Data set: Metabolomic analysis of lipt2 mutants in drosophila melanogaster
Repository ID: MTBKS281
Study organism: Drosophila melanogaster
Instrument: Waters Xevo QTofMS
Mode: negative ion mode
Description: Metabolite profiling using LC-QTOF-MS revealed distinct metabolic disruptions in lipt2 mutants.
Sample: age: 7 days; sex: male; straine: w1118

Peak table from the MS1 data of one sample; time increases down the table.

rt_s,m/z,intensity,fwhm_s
957,697.443,8.8e1,6
957,819.643,7.1e1,14
957,770.366,4.8e1,7
957,577.409,4.5e1,20
957,308.229,4.3e1,8
957,220.081,4.3e1,11
957,417.314,4.2e1,5
957,381.260,4.0e1,9
957,745.497,2.1e2,4
957,253.219,8.1e1,10
958,859.532,2.7e2,4
958,161.913,8.7e1,98
958,701.412,5.1e1,13
959,200.859,7.7e1,63
959,230.869,7.9e1,50
959,101.934,7.5e1,69
961,701.424,5.3e1,8
962,784.508,9.9e1,5
964,519.348,2.4e2,6
964,700.423,9.3e1,43
964,771.511,7.9e1,5
964,699.464,5.9e1,10
964,661.430,6.3e1,6
964,663.432,5.7e1,6
964,683.440,5.4e1,6
964,697.433,5.2e1,12
964,280.235,4.8e1,13
964,308.231,4.3e1,17
965,227.203,4.6e1,27
966,256.237,6.5e1,27
966,770.370,5.4e1,29
968,835.530,6.2e1,6
970,520.356,7.9e1,15
971,505.339,2.3e2,9
971,743.598,6.7e1,8
971,227.117,4.3e1,7
972,660.431,2.4e2,6
972,919.650,5.5e1,3
972,861.553,5.2e1,6
973,702.462,4.7e1,7
973,579.390,4.2e1,9
973,284.266,8.4e1,8
974,230.866,5.8e1,6
975,279.232,2.3e2,49
975,461.341,2.0e2,7
975,786.529,1.1e2,4
975,506.348,6.2e1,6
976,459.326,1.8e3,7
976,769.372,8.2e1,25
977,339.326,6.1e1,14
978,220.081,4.4e1,7
978,701.419,4.4e1,34
980,674.395,9.6e1,48
981,253.215,7.7e1,13
981,227.201,4.7e1,8
981,481.330,4.7e1,11
981,699.465,4.7e1,15
981,220.085,4.5e1,62
982,797.587,4.3e1,24
982,753.539,4.2e1,11
983,519.348,7.6e2,4
983,505.338,4.3e2,6
983,469.332,2.7e2,4
983,409.307,8.8e1,5
983,284.270,7.5e1,13
983,256.235,6.4e1,36
983,819.634,6.2e1,14
983,715.569,5.7e1,6
983,280.238,4.9e1,9
983,744.612,4.8e1,6
983,741.578,4.0e1,4
983,495.303,6.6e2,10
983,591.278,4.2e2,6
983,522.324,3.1e2,5
983,523.324,1.1e2,6
983,549.358,7.2e1,5
983,683.458,4.8e1,9
983,739.562,4.0e1,4
984,743.598,8.3e1,6
984,127.000,4.9e1,19
988,253.218,6.4e1,12
989,98.945,6.7e1,77
992,227.203,4.6e1,13
992,515.394,5.1e1,7
992,127.002,4.1e1,20
994,707.466,6.1e1,8
994,731.509,2.2e2,8
996,718.489,6.1e1,9
998,135.894,4.1e1,13
999,769.362,5.5e1,8
999,676.389,4.5e1,8
1000,780.590,4.5e1,6
1001,797.584,4.8e1,7
1001,619.456,4.3e1,28
1003,519.349,1.0e2,20
1003,284.268,8.5e1,17
1003,280.233,4.5e1,15
1004,495.302,1.1e3,6
1004,459.326,1.1e3,8
1004,919.655,1.0e2,5
